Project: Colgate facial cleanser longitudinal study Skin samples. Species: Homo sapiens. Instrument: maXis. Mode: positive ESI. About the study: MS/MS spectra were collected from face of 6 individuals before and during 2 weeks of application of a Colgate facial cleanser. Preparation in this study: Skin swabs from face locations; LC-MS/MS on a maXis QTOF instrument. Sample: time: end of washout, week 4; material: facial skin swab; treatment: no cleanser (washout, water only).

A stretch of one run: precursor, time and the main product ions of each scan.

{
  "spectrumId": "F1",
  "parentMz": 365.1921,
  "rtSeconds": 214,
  "ms2": [[123.0476, 0.10], [155.1029, 0.09], [183.0986, 0.11], [195.0997, 0.20], [231.0578, 0.10], [249.1453, 0.17], [309.1748, 0.10], [347.1856, 0.12], [363.1765, 0.20], [365.1895, 1.00]]
}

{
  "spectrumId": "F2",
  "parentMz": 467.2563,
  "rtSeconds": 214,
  "ms2": [[133.0846, 0.09], [189.0511, 0.06], [239.1490, 0.07], [251.1259, 0.12], [319.1579, 0.07], [350.1885, 0.07], [419.1886, 0.07], [447.2199, 0.10], [465.2487, 0.32], [467.2603, 1.00]]
}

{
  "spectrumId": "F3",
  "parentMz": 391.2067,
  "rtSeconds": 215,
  "ms2": [[85.0620, 0.42], [119.0485, 0.43], [178.0617, 0.45], [217.1122, 0.52], [248.1374, 0.52], [255.0483, 0.45], [272.0887, 0.44], [337.1931, 0.46], [375.2170, 0.42], [389.1993, 1.00]]
}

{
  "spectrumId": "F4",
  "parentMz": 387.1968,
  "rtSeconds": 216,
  "ms2": [[136.1148, 0.08], [184.0704, 0.11], [193.1618, 0.08], [228.1074, 0.07], [302.1891, 0.07], [333.2070, 0.08], [335.2123, 0.08], [339.1298, 0.07], [370.1823, 0.07], [387.1965, 1.00]]
}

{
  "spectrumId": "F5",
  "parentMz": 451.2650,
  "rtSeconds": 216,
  "ms2": [[137.0518, 0.17], [163.0537, 0.17], [213.1114, 0.18], [267.1170, 0.16], [294.2187, 0.19], [333.1620, 0.16], [393.2265, 0.21], [415.1942, 0.17], [434.2820, 0.16], [449.2417, 1.00]]
}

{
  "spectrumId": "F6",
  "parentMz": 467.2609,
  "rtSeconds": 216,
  "ms2": [[169.0852, 0.10], [176.8375, 0.12], [251.1227, 0.15], [265.1452, 0.11], [309.1766, 0.11], [335.1898, 0.11], [420.2831, 0.10], [449.2484, 0.11], [465.2522, 0.58], [467.2643, 1.00]]
}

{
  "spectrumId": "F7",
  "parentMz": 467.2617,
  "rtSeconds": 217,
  "ms2": [[161.0916, 0.10], [171.1205, 0.10], [225.1102, 0.13], [309.1587, 0.13], [335.1832, 0.12], [351.1747, 0.11], [429.2238, 0.11], [447.2373, 0.11], [449.2486, 0.16], [465.2478, 1.00]]
}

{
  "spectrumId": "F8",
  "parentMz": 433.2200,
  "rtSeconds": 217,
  "ms2": [[97.1013, 0.45], [148.0593, 0.91], [181.0508, 0.49], [225.1128, 0.41], [245.1390, 0.76], [307.1712, 0.43], [316.1935, 0.46], [413.2235, 0.43], [414.2088, 0.53], [433.2168, 1.00]]
}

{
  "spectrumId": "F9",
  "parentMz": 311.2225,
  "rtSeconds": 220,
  "ms2": [[165.1346, 0.80], [175.1354, 1.00], [184.0698, 0.47], [193.1265, 0.49], [245.1392, 0.42], [279.0933, 0.49], [292.2307, 0.82], [293.2107, 0.95], [295.2084, 0.51], [309.1653, 0.43]]
}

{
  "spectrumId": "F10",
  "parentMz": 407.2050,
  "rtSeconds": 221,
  "ms2": [[195.1135, 0.06], [233.1048, 0.08], [234.1280, 0.07], [243.0645, 0.06], [251.1261, 0.34], [252.1274, 0.16], [293.1282, 0.14], [405.1729, 0.11], [405.2736, 0.06], [407.2001, 1.00]]
}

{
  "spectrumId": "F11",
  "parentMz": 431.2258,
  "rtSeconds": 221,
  "ms2": [[123.0472, 0.68], [125.0948, 0.87], [157.0515, 0.77], [160.1299, 0.73], [179.1088, 0.69], [184.0762, 0.67], [193.1000, 0.79], [251.1525, 0.73], [279.2240, 0.69], [397.2520, 1.00]]
}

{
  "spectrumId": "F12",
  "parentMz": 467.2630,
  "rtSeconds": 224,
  "ms2": [[133.0846, 0.43], [193.0469, 0.09], [223.1052, 0.12], [252.1218, 0.15], [309.1823, 0.15], [415.2522, 0.09], [449.2120, 0.10], [450.2760, 0.12], [465.2438, 0.34], [467.2618, 1.00]]
}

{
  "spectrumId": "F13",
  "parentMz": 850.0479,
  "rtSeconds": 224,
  "ms2": [[193.0932, 0.07], [235.0957, 0.07], [243.9409, 0.09], [299.9236, 0.07], [431.9515, 0.10], [563.9628, 0.08], [675.9644, 0.10], [808.0024, 1.00], [809.0133, 0.22], [850.0530, 0.32]]
}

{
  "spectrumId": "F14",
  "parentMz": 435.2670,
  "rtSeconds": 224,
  "ms2": [[105.0691, 0.11], [137.0610, 0.12], [310.2182, 0.11], [325.1207, 0.10], [327.1111, 0.11], [391.2543, 0.10], [418.2592, 0.16], [433.2242, 0.39], [433.2921, 0.14], [435.2656, 1.00]]
}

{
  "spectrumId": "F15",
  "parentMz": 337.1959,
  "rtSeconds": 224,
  "ms2": [[161.0622, 0.07], [167.0739, 0.08], [173.0970, 0.10], [176.0807, 0.07], [223.0747, 0.07], [264.1162, 0.10], [301.1584, 0.07], [335.1798, 0.13], [335.2182, 0.14], [337.1977, 1.00]]
}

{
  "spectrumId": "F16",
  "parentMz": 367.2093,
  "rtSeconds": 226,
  "ms2": [[115.0772, 0.11], [123.0398, 0.30], [166.0917, 0.12], [167.1057, 0.30], [195.0947, 0.31], [267.1558, 0.21], [303.2007, 0.17], [365.1375, 0.35], [365.1893, 0.96], [367.2044, 1.00]]
}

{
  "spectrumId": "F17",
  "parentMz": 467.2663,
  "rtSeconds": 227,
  "ms2": [[139.0486, 1.00], [173.0722, 0.31], [267.1069, 0.32], [287.2405, 0.44], [292.1287, 0.30], [338.1983, 0.30], [365.1977, 0.30], [426.0258, 0.33], [465.2327, 0.57], [465.2630, 0.88]]
}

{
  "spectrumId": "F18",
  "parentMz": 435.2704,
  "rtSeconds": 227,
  "ms2": [[137.0882, 0.42], [161.0591, 0.43], [163.1082, 0.43], [181.0387, 0.45], [185.0422, 0.40], [191.1492, 0.43], [229.0714, 0.67], [416.1817, 0.46], [417.2406, 0.47], [433.2404, 1.00]]
}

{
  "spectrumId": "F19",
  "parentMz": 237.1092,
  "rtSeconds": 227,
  "ms2": [[120.0784, 0.10], [151.0803, 0.12], [179.1831, 0.10], [191.0782, 0.14], [203.1490, 0.11], [217.0860, 0.10], [220.1385, 0.12], [220.1918, 0.09], [231.0726, 0.09], [237.1119, 1.00]]
}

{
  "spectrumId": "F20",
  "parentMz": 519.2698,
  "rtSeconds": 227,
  "ms2": [[125.0851, 0.06], [171.0977, 0.08], [177.1070, 0.12], [203.0659, 0.05], [221.1470, 0.05], [255.1776, 0.06], [295.1733, 0.05], [313.1107, 0.06], [503.3490, 0.05], [519.2701, 1.00]]
}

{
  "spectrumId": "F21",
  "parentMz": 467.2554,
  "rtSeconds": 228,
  "ms2": [[225.0713, 0.27], [235.1259, 0.27], [331.1676, 0.23], [351.1705, 0.24], [409.2751, 0.25], [430.2003, 0.25], [447.2512, 0.24], [448.2545, 0.37], [465.1917, 0.40], [465.2462, 1.00]]
}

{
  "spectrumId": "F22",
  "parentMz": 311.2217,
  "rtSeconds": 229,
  "ms2": [[121.1040, 0.49], [155.1109, 0.42], [189.1337, 0.43], [211.1666, 0.55], [275.1834, 0.68], [275.2129, 0.49], [293.2188, 1.00], [294.2081, 0.36], [294.2315, 0.41], [311.2261, 0.56]]
}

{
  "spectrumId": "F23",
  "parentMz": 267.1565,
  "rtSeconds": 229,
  "ms2": [[116.0842, 0.66], [181.0923, 0.70], [181.1155, 1.00], [183.0978, 0.57], [187.0842, 0.62], [199.0165, 0.55], [207.1367, 0.70], [221.1711, 0.67], [231.1441, 0.53], [239.1398, 0.67]]
}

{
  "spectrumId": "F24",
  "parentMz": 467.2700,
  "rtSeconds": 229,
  "ms2": [[99.0381, 0.14], [139.0550, 0.21], [156.0424, 0.11], [267.1331, 0.12], [312.2382, 0.11], [448.3057, 0.13], [449.2828, 0.13], [465.1858, 0.12], [465.2520, 0.68], [467.2726, 1.00]]
}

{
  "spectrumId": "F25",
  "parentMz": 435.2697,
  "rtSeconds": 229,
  "ms2": [[133.1140, 0.34], [229.0058, 0.43], [235.0908, 0.32], [267.1684, 0.31], [375.2182, 0.46], [399.2065, 0.56], [419.2309, 0.38], [432.2489, 0.32], [433.2302, 1.00], [433.2667, 0.66]]
}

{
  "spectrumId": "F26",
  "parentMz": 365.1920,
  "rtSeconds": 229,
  "ms2": [[99.0811, 0.50], [109.0616, 0.56], [113.0975, 0.45], [143.0738, 0.46], [167.0790, 0.76], [173.0652, 0.40], [194.1622, 0.42], [265.1412, 0.65], [321.1584, 0.40], [363.1795, 1.00]]
}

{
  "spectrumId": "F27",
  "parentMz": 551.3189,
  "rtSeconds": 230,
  "ms2": [[124.0820, 0.17], [133.0910, 0.16], [264.0767, 0.14], [291.1539, 0.17], [309.1825, 0.13], [383.1203, 0.13], [549.2364, 0.14], [549.2810, 0.40], [549.3348, 0.13], [551.3178, 1.00]]
}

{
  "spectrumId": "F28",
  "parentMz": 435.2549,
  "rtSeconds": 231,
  "ms2": [[99.9851, 0.39], [123.0408, 0.41], [159.1209, 0.44], [181.0812, 0.56], [209.1169, 0.51], [246.1520, 0.42], [261.1453, 0.50], [397.2941, 0.42], [417.2575, 0.52], [433.2553, 1.00]]
}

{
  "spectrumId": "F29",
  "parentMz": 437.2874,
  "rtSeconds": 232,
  "ms2": [[85.0568, 0.22], [99.0372, 0.18], [111.0457, 0.22], [127.0749, 0.18], [160.0931, 0.18], [193.1096, 0.18], [207.0558, 0.19], [391.2305, 0.18], [419.2369, 0.33], [435.2339, 1.00]]
}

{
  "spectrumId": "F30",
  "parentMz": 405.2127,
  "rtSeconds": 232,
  "ms2": [[158.0686, 0.78], [174.0442, 0.70], [184.0694, 0.90], [217.1199, 0.96], [231.1145, 1.00], [385.2344, 0.80], [387.1933, 0.69], [387.2179, 0.81], [388.1866, 0.68], [403.1566, 0.69]]
}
